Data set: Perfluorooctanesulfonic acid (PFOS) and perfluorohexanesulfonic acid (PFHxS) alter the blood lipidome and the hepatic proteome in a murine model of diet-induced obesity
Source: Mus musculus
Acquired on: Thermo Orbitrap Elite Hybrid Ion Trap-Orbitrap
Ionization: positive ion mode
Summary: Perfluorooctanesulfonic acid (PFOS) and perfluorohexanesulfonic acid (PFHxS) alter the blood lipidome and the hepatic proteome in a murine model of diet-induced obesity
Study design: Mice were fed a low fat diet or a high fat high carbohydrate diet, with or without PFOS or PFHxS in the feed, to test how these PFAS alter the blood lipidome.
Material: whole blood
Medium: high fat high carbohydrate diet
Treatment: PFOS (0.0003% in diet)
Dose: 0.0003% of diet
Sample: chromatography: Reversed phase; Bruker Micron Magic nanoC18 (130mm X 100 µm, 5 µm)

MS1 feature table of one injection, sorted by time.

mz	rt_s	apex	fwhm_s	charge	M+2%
787.108	2569	2.5e3	62	-	-
705.499	2569	2.3e3	55	-	-
416.361	2569	2.1e3	29	-	-
834.598	2569	1.9e3	62	-	-
428.738	2569	1.9e3	18	-	-
371.367	2569	1.9e3	45	-	-
429.438	2569	1.6e3	24	-	-
669.154	2582	6.0e3	42	-	-
365.284	2582	4.7e3	99	-	-
839.174	2582	4.4e3	32	-	-
834.217	2582	4.2e3	48	1	40
639.072	2582	4.0e3	51	1	-
785.145	2582	3.9e3	25	-	-
803.179	2582	3.8e3	36	-	-
577.517	2582	3.6e3	116	-	-
603.533	2582	3.5e3	49	-	-
768.152	2582	3.4e3	52	1	-
807.570	2582	3.4e3	29	-	-
812.615	2582	3.0e3	57	1	-
619.097	2582	2.9e3	48	-	-
1057.274	2582	2.8e3	52	-	-
537.166	2582	2.7e3	62	-	-
699.056	2582	2.6e3	113	-	-
671.152	2582	2.4e3	34	-	-
753.611	2582	2.4e3	49	-	-
772.077	2582	2.3e3	45	-	-
746.189	2582	2.2e3	95	-	-
653.549	2582	2.2e3	45	-	-
471.078	2582	2.1e3	36	-	-
399.326	2582	2.1e3	83	-	-
1056.274	2582	2.1e3	58	-	-
455.350	2582	2.1e3	30	-	-
876.179	2582	2.0e3	38	-	-
627.533	2582	2.0e3	21	-	-
541.120	2582	2.0e3	81	-	-
411.363	2582	2.0e3	104	-	-
441.297	2582	1.9e3	34	-	-
397.383	2582	1.9e3	63	-	-
531.101	2582	1.9e3	88	-	-
768.552	2582	1.8e3	30	-	-
